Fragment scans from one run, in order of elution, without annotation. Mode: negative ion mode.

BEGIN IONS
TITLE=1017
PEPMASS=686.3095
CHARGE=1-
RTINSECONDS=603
641.573 100
312.289 32
642.572 25
END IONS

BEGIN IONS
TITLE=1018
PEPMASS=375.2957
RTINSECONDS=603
282.040 100
END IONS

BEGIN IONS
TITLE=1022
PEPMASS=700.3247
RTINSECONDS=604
641.577 100
312.293 71
642.580 47
255.234 29
456.273 28
476.275 21
496.291 16
END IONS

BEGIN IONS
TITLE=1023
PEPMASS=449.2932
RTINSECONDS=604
363.186 100
433.264 62
364.185 38
434.263 34
365.186 12
284.262 11
END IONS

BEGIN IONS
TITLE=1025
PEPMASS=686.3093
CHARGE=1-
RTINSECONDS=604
641.571 100
312.291 21
642.564 20
END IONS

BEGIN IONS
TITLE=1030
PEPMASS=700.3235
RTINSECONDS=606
641.575 100
312.293 99
313.292 36
642.579 32
476.274 22
477.280 22
496.286 16
255.231 16
642.042 12
END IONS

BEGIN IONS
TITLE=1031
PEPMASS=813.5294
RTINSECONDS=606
813.533 100
255.237 22
126.907 19
811.539 14
END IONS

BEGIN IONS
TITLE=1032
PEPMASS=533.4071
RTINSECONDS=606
473.385 100
474.389 36
475.386 7
126.905 5
END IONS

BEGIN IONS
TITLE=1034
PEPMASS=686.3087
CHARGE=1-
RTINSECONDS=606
641.575 100
312.287 30
126.904 23
313.297 23
642.581 21
END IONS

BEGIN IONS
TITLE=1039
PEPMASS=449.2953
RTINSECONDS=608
363.186 100
433.263 70
364.189 21
365.182 12
434.265 11
END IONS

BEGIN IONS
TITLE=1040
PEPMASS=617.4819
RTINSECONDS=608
531.372 100
363.185 86
601.453 68
617.483 49
602.456 41
532.377 35
364.186 20
END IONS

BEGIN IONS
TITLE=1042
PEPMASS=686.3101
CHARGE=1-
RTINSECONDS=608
641.575 100
642.577 54
312.294 29
END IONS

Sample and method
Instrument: Bruker timsTOF
Sample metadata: run type: blank
Dataset: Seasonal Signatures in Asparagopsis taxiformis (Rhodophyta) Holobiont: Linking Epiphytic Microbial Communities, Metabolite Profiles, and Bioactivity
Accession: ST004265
